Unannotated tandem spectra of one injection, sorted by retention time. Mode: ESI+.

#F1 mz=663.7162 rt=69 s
219.8031 50
333.9902 116
336.2514 50
383.0529 46
424.3349 47
451.9279 46
488.9344 69
495.0739 344
496.1178 78
528.1202 56
551.2133 853
552.1454 188
588.2306 64
607.2753 999
608.2405 260
608.4374 210
637.1155 67
643.2722 47

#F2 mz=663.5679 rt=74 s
332.0962 144
394.6903 86
426.0219 105
480.9592 93
484.0851 97
493.8788 152
495.1398 475
495.9821 99
509.0224 78
517.8657 115
550.1373 120
551.1292 714
551.3297 204
552.2866 210
606.6787 85
607.2877 999
608.2698 213
646.8599 113

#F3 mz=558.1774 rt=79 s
372.7468 112
389.8627 86
407.8107 118
408.1958 73
408.7848 88
409.0524 119
409.4847 134
409.8080 97
410.2435 82
411.0972 88
412.7368 70
413.2816 80
449.4527 132
449.9182 347
450.2466 255
537.9070 154
539.8923 999
540.8362 302

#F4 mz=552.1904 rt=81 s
197.8657 167
308.0390 205
309.9602 999
311.0666 209
371.8277 185
381.9065 181
383.8115 368
397.7719 168
420.9084 162
422.0351 286
498.3918 221
499.2890 153
501.1107 155
517.0844 161
518.5024 220
520.2280 157
525.2061 174
535.1343 361

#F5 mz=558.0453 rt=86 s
360.8006 109
389.8104 320
398.7325 105
408.7839 408
409.9491 398
411.0803 210
413.4943 131
448.0359 117
449.8139 370
450.3720 134
455.1158 175
495.0847 105
503.9603 113
510.3028 97
537.2406 107
538.1383 98
539.8608 999
540.8594 220

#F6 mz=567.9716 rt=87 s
238.8031 175
381.8013 484
382.7910 299
399.8166 999
409.8975 230
421.0091 390
421.7375 333
425.4339 179
439.7760 248
440.1478 503
455.3345 275
458.4305 435
467.8591 283
533.3134 204
534.1483 201
536.8344 289
547.3086 184
549.2443 258

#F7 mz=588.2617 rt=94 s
301.8562 96
302.8054 206
330.7408 97
361.7945 194
405.8512 174
406.7731 504
407.7842 739
408.8088 999
409.8583 97
410.9982 84
425.8197 785
426.4237 106
469.8655 87
515.2422 93
567.8842 233
568.8727 101
570.0790 98
571.0961 134

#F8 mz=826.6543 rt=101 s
448.6801 181
449.6968 87
467.6797 128
498.3284 52
583.8300 82
601.8378 112
609.8109 137
610.8099 66
625.7697 55
626.8811 61
627.8507 465
628.7949 116
643.8930 108
644.8942 289
645.8676 769
646.4236 47
646.8125 999
749.3529 83

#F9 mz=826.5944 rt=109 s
448.7099 259
498.2617 126
583.8231 117
601.7043 115
602.8212 108
603.7928 74
609.8201 178
627.3162 114
627.8110 561
628.8663 167
643.8107 113
644.8016 425
644.9617 74
645.8084 689
646.8510 999
727.2333 79
746.9323 77
808.8293 76

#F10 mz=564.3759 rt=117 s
254.7408 320
307.9282 375
313.1280 309
314.1907 822
342.2406 433
379.8352 724
380.8329 411
381.8026 315
401.9904 504
464.0845 349
470.9034 322
488.1488 701
489.2709 317
545.0016 873
545.8925 999
546.0750 526
546.8613 614
547.0713 731

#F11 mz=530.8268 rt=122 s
382.9598 125
383.8473 80
398.9527 90
401.8521 445
408.8655 97
438.0645 172
449.8046 98
456.0427 134
456.9766 281
458.0518 247
459.1160 80
498.7094 84
511.0250 171
511.8378 197
512.1346 999
513.1176 983
514.1726 301
526.5956 105

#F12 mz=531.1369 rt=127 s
196.9281 115
401.8220 198
403.9139 178
417.8100 105
456.9669 327
457.9869 83
469.0219 83
493.8655 76
494.5537 85
511.0586 85
511.2612 134
511.8415 187
512.0978 999
512.6028 81
513.0609 312
513.2191 103
513.9779 182
526.5846 89

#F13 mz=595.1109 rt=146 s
383.8367 110
398.9280 111
413.0048 108
413.7743 383
414.7808 132
441.8273 618
442.8222 116
494.9907 128
504.0774 229
533.7124 91
547.1282 156
575.1080 208
576.0142 126
576.2067 91
577.0151 999
577.1923 320
578.0641 247
578.9591 108

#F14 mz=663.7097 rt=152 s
240.8345 144
377.8441 131
425.7929 161
446.5038 158
452.7133 94
495.1190 410
496.1472 237
506.8362 130
551.1605 999
552.2300 344
607.2651 933
608.3348 303
629.4919 136
643.1287 144
643.5281 144
645.0522 166
645.3449 105
645.9591 111

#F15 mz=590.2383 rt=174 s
279.9808 384
313.6791 369
362.8866 565
378.0224 507
378.9634 573
397.0222 528
408.2406 353
410.7163 362
412.1783 633
459.7410 420
482.0226 351
487.9276 804
506.8657 357
544.9863 387
556.8036 776
570.0333 999
571.8235 395
572.9469 552

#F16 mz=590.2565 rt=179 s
223.8654 267
272.9592 278
279.8916 428
285.8852 375
316.6983 312
328.8656 279
385.8656 304
452.1467 306
452.9279 671
457.7112 396
474.0844 308
484.9079 420
517.8762 409
531.1202 295
542.9517 600
545.9290 489
569.9844 999
570.9619 406

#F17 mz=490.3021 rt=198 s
182.8656 177
186.9593 196
208.7721 190
250.1154 150
259.0248 168
272.8031 154
296.8656 152
313.8966 155
349.9074 142
407.8236 137
423.0238 274
423.9593 225
440.8032 142
453.8967 210
469.9519 589
471.7115 230
471.9669 999
472.9403 610

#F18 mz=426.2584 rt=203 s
136.1157 553
201.9495 999
211.0530 476
246.0840 301
287.8036 263
311.0218 279
311.9697 707
339.9904 579
345.7415 376
365.8016 884
380.0049 355
380.8657 385
381.9285 375
382.8340 247
389.8347 302
391.1194 342
397.7717 258
408.0471 395

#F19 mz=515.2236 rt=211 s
268.9588 36
294.9234 106
312.8629 27
322.8387 38
330.9792 21
354.9284 23
418.8345 28
423.9731 21
424.8529 32
450.8341 21
459.9593 30
468.7816 36
469.8756 30
495.9371 44
496.9133 999
497.9033 243
499.1234 22

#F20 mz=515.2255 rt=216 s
227.9906 88
268.9050 117
294.8572 171
320.9836 84
322.8498 208
340.7750 143
366.0710 108
381.8966 76
389.9283 137
425.8781 96
441.0334 117
442.7716 75
455.0023 172
494.9279 116
495.9889 234
496.9296 999
497.9831 271
499.0557 87

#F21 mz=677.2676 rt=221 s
329.0262 999
368.9367 183
370.9626 407
396.0106 216
497.8356 165
502.1169 257
503.0848 257
530.0250 260
536.0220 261
569.9907 180
617.1163 432
633.8661 227
646.1519 177
657.1389 619
658.1201 505
659.1466 338
660.0251 345
660.2048 230

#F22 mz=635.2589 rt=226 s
188.8343 142
318.1780 147
329.0410 999
329.9907 137
337.9595 252
500.9249 146
573.0687 151
575.9904 137
585.8984 150
597.9589 167
598.8903 138
600.0157 230
601.0465 157
603.1102 143
615.1663 263
616.0747 544
617.0327 217
618.1950 315

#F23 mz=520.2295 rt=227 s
176.9164 193
192.9873 150
282.9668 111
295.9281 119
337.9836 130
354.9907 172
367.9567 152
439.8656 130
453.8969 124
474.0461 123
483.8906 122
484.9846 156
499.9478 269
500.8876 194
501.0615 140
502.0306 455
503.1041 999
504.0797 146

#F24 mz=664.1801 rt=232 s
312.9308 608
327.9578 270
333.9712 269
376.8686 292
391.0984 245
501.8713 287
502.8467 465
550.0120 323
551.1970 890
552.1138 471
607.0602 309
607.3361 999
608.2653 315
644.1294 702
645.2011 448
646.1406 539
647.0536 589
648.1494 356

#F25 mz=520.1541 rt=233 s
309.9426 218
311.9085 281
353.9592 171
363.9200 194
372.8976 181
446.9759 255
458.9662 192
462.7726 155
477.3680 185
485.9583 455
489.0095 155
491.0223 153
499.9283 416
500.6979 304
501.0145 208
501.9533 999
502.8907 574
503.0961 178

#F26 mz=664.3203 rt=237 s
225.9593 263
383.9761 249
414.0713 299
437.9265 206
472.0022 546
472.9507 326
496.0334 377
551.1703 999
584.1123 269
607.3842 779
616.8154 297
628.0470 203
629.1594 209
632.1099 420
644.0668 329
645.0678 877
645.9922 428
647.3055 263

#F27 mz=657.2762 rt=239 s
327.8978 149
329.0000 110
335.9875 91
381.8877 86
459.0060 84
485.9255 221
502.9309 159
503.9972 139
515.0266 144
619.0927 94
621.0476 351
621.3224 88
622.1266 132
625.1401 84
637.0669 174
638.2197 433
639.1207 999
640.1000 403

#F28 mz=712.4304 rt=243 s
312.0103 508
339.8892 583
366.8521 379
381.9688 450
396.8682 564
452.9149 366
454.8500 739
471.8567 538
490.8565 472
532.9401 861
546.9830 474
557.9116 382
572.0188 999
573.0286 999
589.9517 532
693.0988 550
694.1439 382
695.1448 830

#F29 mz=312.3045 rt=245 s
117.0713 22
144.9554 113
176.9748 999
177.9923 123
188.0642 22

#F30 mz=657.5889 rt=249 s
486.0087 144
487.0260 70
504.0151 98
505.0091 20
621.1674 179
622.1712 91
639.1588 999
640.1022 326

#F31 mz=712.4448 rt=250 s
277.7719 288
380.8970 330
399.0584 262
399.9792 407
484.8281 314
493.8659 298
519.0178 287
563.8977 263
575.1688 270
605.0667 343
623.1466 298
676.0497 293
677.2956 396
692.0724 701
693.1516 488
694.0152 372
694.8347 284
695.0788 999

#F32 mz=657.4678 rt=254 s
485.9682 75
487.0225 44
493.0679 24
504.0312 63
621.1277 208
622.1021 93
637.2438 23
639.1445 999
640.1108 355

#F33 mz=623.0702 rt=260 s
311.9801 858
320.0216 301
323.0107 307
391.9721 512
428.9318 350
467.1126 274
468.0508 404
485.9938 972
487.0163 613
508.9252 292
530.4906 288
587.0037 309
602.4789 296
602.8542 323
603.0964 935
604.1313 999
604.9572 729
606.1758 477

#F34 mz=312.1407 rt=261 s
117.0765 22
144.9897 195
176.9483 999
177.9998 106
187.9401 69
188.0826 29
256.2717 29
265.0049 42
265.8972 46
278.7718 24
279.2718 54

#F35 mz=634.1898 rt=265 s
409.8268 97
430.8536 75
477.0571 455
478.1344 139
480.9621 311
498.0232 70
503.0331 247
503.9607 160
504.9972 156
552.0353 117
573.2374 120
574.0479 120
601.9307 71
604.0900 75
614.0861 429
615.1683 317
616.1205 999
617.1087 349

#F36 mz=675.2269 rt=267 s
342.9541 193
396.7328 235
485.9266 246
494.0032 187
514.1091 190
530.9835 197
533.9266 214
547.0350 189
614.1460 312
618.0763 276
641.2327 197
642.0928 241
643.9739 312
648.4279 215
655.1251 999
656.1094 400
657.1523 985
658.0452 606

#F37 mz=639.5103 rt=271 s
269.9766 234
270.9958 38
298.9006 95
311.9343 35
350.9044 142
457.9178 37
459.1054 36
485.9709 349
487.0097 71
503.9871 50
578.0113 43
593.0853 41
595.0589 39
619.1673 250
619.9824 40
620.3513 78
621.1343 999
622.1077 400

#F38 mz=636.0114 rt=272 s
271.9732 45
346.9809 62
455.0499 65
462.0121 90
462.9844 32
481.0103 195
481.9947 49
486.0068 29
488.0224 58
499.0734 118
500.0028 27
503.9992 27
504.8053 32
600.0767 28
616.0972 245
617.1729 117
618.1996 999
619.2394 231

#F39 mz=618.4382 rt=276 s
322.9520 57
357.0046 29
364.0078 37
452.9998 86
454.0718 46
481.0436 914
482.0261 162
486.0083 29
487.9893 999
488.9806 277
598.9783 30
600.1051 23

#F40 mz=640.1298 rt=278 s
362.0042 159
442.9106 124
460.9966 281
481.9776 98
485.9466 226
487.1060 104
488.0181 158
489.8534 93
502.9952 169
504.0117 163
546.9952 133
594.0573 95
602.1306 93
620.1333 444
621.1237 999
622.1717 978
623.0645 216
625.1673 163

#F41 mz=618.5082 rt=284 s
296.9578 96
297.9689 111
298.9954 37
314.9913 65
322.9394 29
356.9774 320
357.9911 107
421.0530 22
422.9533 23
453.0774 40
460.0247 47
481.0118 999
482.0132 175
487.9758 629
488.9961 191

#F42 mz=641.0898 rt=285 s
485.9958 53
488.0069 433
489.0388 115
504.0012 42
621.2051 69
622.1797 45
623.1288 999
624.0925 173

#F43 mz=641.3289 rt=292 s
486.0313 129
487.0188 44
488.0024 189
489.0200 64
504.0328 31
621.2638 22
622.2128 28
623.1737 999
624.1053 301

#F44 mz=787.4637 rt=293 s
363.9724 53
365.0035 27
460.0104 81
461.0329 27
488.0138 220
489.0094 66
625.1329 67
650.1638 999
651.1093 293

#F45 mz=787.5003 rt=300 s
363.9337 42
442.9691 44
443.8257 48
459.9609 70
461.0121 42
488.0138 463
488.9807 111
522.9628 42
596.0181 39
625.1129 185
650.1470 999
651.1466 321
696.1049 54
741.2055 71
742.2651 43
767.2450 126
768.2183 138
769.1529 88

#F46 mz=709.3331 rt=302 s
365.9439 999
366.9192 127
497.8720 37
515.0255 46
572.0314 37
598.1027 52
617.1205 43
645.1154 36
671.1026 34
673.1581 67
689.1233 113
689.3358 43
690.0640 102
690.2455 37
691.0991 178
691.9589 63
692.2369 37
707.3199 35

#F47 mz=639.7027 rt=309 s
295.9626 88
298.9355 190
350.8848 497
351.9229 144
428.9281 99
429.9969 135
453.9616 120
485.9554 976
486.9841 314
487.9910 165
497.0533 123
502.0382 90
503.9920 584
505.0684 105
516.9565 91
589.0815 176
621.1207 999
622.1333 370

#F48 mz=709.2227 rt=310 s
352.8106 232
399.2883 334
513.9908 229
561.2229 267
572.1133 280
596.1050 236
616.8719 267
617.1629 378
634.1194 228
663.2331 395
664.1202 329
678.2178 232
689.1163 557
689.3182 284
690.1019 999
691.1273 780
692.1716 482
707.3984 505

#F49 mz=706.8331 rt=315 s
366.2059 23
380.1781 61
398.1495 377
399.1858 119
560.2798 999
561.3110 412
562.2411 70

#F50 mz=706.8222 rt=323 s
366.9256 21
380.1897 71
398.1774 315
399.1561 95
405.9440 25
495.9489 21
560.3031 999
561.2737 309
562.3401 80
590.0515 21
617.0938 26
670.1743 30
671.3354 22
675.0908 22
686.2073 96
687.0723 110
688.1229 47
689.1915 44

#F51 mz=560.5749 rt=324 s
273.0086 157
339.0148 93
381.1527 101
398.1760 999
399.0883 298
424.8631 104
428.9643 99
437.1114 98
448.8759 102
471.0492 89
473.0273 104
483.9600 100
514.0245 127
514.8929 110
540.0677 286
540.9209 210
542.3197 137
543.0604 298

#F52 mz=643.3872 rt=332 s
258.9011 61
353.9262 105
363.9640 396
364.9399 66
446.8531 45
459.9833 139
460.9787 52
461.1689 51
461.9816 179
487.9888 999
489.0150 225
491.0754 70
504.0436 69
505.9910 103
623.1176 149
624.2143 128
625.1545 422
626.1287 125

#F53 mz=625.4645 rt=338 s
363.9175 74
460.0169 101
460.9562 23
462.0176 92
463.0324 37
486.0506 26
487.9901 999
488.9698 295
606.0468 22

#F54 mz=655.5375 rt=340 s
363.9458 88
393.9480 303
394.9201 73
460.9182 65
487.9833 999
489.0356 235
489.9988 162
492.0582 125
516.0747 69
518.0404 942
519.0127 209
621.1296 184
623.1096 535
624.0973 170
635.1536 69
635.9907 73
637.1534 143
638.0286 167

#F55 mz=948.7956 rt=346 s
485.0237 214
489.0447 358
516.0802 242
542.1077 485
560.1097 999
561.1288 395
635.1241 329
695.9940 240
702.1984 225
740.1995 445
886.2993 239
902.4839 316
912.0875 252
916.3295 239
928.2094 320
929.2725 677
930.3126 988
931.2872 403

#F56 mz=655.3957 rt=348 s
298.9343 260
299.9608 139
350.8342 142
453.7437 95
485.9621 252
486.9616 200
487.9639 197
516.0626 100
518.0278 669
519.0242 198
564.1805 83
621.1166 360
622.1205 280
623.1431 999
634.9966 112
636.1728 129
637.1197 313
638.0791 113

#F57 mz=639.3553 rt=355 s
271.9807 301
336.0045 254
350.8878 551
439.8655 192
446.9032 212
458.1576 287
485.9989 579
491.0235 202
500.1342 269
502.0832 222
503.9586 361
592.0279 344
607.2068 214
612.0278 200
618.9719 538
620.1755 581
621.0671 999
622.0554 588

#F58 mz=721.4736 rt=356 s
312.0282 281
413.0876 311
428.8953 351
481.0135 281
575.2473 575
586.0732 394
590.0604 290
600.1827 502
617.0759 300
675.1379 421
678.1814 283
688.1273 395
701.0588 486
701.2924 462
702.1382 902
703.1515 999
703.3819 636
704.2457 612

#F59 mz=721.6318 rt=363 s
212.9904 115
249.0113 63
251.0629 217
279.0681 82
377.0602 267
378.0903 102
395.1318 276
398.6569 72
413.0293 235
539.9847 90
563.0544 65
575.2358 168
693.0937 64
701.1794 176
702.1152 200
703.3268 999
703.9617 67
704.4078 370

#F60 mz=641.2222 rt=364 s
298.9255 258
340.9055 390
459.9538 254
475.9721 199
478.0701 376
481.0104 259
485.9645 551
486.9753 259
487.9320 286
501.9029 251
504.0063 190
520.0547 185
595.0273 194
608.1473 200
621.1524 949
622.0456 554
623.1584 999
624.0704 295

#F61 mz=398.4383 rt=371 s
117.0737 282
126.1153 405
140.8993 372
142.0402 464
145.0112 420
148.1465 184
157.0351 999
159.0513 512
168.9456 267
221.9279 243
223.9906 196
253.0025 915
327.0611 477
327.1916 240
328.0923 211
339.1025 198
382.1269 440
383.0563 325

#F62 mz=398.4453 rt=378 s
145.0393 568
147.0538 354
151.0101 384
157.0427 936
158.0842 348
159.0627 700
183.0298 476
239.0530 343
272.1467 395
277.1469 357
286.8030 370
352.9126 583
355.0530 461
379.0537 627
381.0484 389
382.1301 999
383.0916 868
396.1429 900

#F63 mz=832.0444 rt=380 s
398.1535 999
399.0324 134
549.0104 100
708.0728 108
713.2385 107
720.1402 104
723.1038 108
742.1302 146
758.0601 103
770.3237 127
780.2424 123
794.0784 106
795.2914 157
796.2764 116
812.1556 268
813.2598 476
814.1352 248
815.2246 104

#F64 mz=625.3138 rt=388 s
292.8585 66
306.8931 163
324.9440 477
350.9301 202
351.9142 83
365.8965 70
459.9932 69
461.9883 645
463.0823 102
485.8030 98
487.9915 999
488.9539 186
532.1484 105
563.0142 82
594.1306 64
605.0867 251
606.1222 102
607.2623 117

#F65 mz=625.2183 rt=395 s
324.9619 244
350.9180 251
379.9419 252
391.9868 301
460.0750 275
461.0600 267
462.0304 497
463.0117 274
465.8046 237
468.9695 295
487.9973 999
488.9146 914
536.0881 297
579.5222 238
605.1387 545
606.1676 373
607.0399 525
607.3162 273

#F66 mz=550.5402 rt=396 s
249.9597 613
302.9971 441
331.7720 401
373.9850 521
375.1428 633
375.9713 659
396.0370 542
412.0018 525
419.8994 567
438.0298 382
440.9962 417
463.1119 422
470.0874 414
530.0931 999
531.0918 563
532.1014 940
532.9337 596
539.9601 948

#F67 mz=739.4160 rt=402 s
253.0485 146
271.0599 188
395.1016 80
413.0484 246
431.0598 143
559.1999 44
575.2200 170
578.1567 55
579.1461 201
593.2490 250
594.2207 51
625.1382 48
663.3018 139
703.3481 57
719.2709 116
720.1404 66
721.3372 999
722.3909 184

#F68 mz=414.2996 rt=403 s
126.1200 166
147.1154 137
150.8343 112
174.0218 153
174.9722 238
199.0532 125
204.0511 132
253.0227 448
266.9904 154
268.9665 246
270.1309 242
376.0555 104
382.1420 166
394.0772 999
395.0733 301
395.2611 120
396.1492 109
397.1501 144

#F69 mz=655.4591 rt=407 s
523.1389 102
524.0960 46
537.1291 61
538.1345 53
565.1335 31
566.1346 23
577.2046 56
578.1975 24
582.1876 173
583.1859 101
584.1639 37
595.1860 191
596.1766 999
597.1447 405
598.2064 87
635.1114 34
637.1835 454
638.2377 151

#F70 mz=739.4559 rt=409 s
253.0605 146
411.1116 317
429.0995 372
431.0826 230
573.1168 143
579.2300 315
580.1887 164
591.2229 224
623.0859 145
625.1511 280
678.2307 135
692.2297 177
703.2963 159
719.2623 999
719.9866 167
720.2558 723
721.3060 889
722.1702 361

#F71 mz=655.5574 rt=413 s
243.8961 190
261.9283 210
367.9179 999
368.9937 220
406.8389 183
492.0345 817
493.0240 214
523.0392 245
531.0271 236
565.1429 169
595.2696 248
596.1657 942
597.1755 408
634.9205 200
635.2028 223
636.1346 289
637.1892 995
638.1630 413

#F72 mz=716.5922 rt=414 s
367.0236 231
368.9562 196
384.8651 167
386.9768 492
542.8971 149
570.2030 183
587.2301 213
624.9850 186
670.0389 158
679.2234 336
680.0338 214
681.2502 501
696.1730 314
697.1494 999
697.3091 261
697.5712 210
698.1898 657
699.2513 786

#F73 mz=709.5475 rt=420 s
312.1077 157
340.1270 150
367.0150 150
380.1311 447
381.1393 232
398.2107 190
445.0866 141
518.2435 999
564.2039 244
588.9907 255
619.1892 151
646.3720 153
648.0423 195
664.2944 145
689.1223 260
690.2753 440
691.2093 420
692.2147 302

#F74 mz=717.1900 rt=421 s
382.0239 361
386.9355 548
436.8608 367
467.0450 374
535.1274 432
580.1094 564
582.8918 549
593.3272 446
598.1187 369
657.1407 802
658.2062 653
682.9968 384
697.0811 999
697.3629 498
698.2256 959
699.2355 863
700.1051 530
700.3089 382

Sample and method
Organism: Fungi
Mass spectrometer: amaZon X
Preparation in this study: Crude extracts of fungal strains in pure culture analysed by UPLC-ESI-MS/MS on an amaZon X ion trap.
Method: UPLC-ESI-MS/MS, amaZon X
Setting: root endosphere isolate
Material: crude extract of pure fungal culture
Title: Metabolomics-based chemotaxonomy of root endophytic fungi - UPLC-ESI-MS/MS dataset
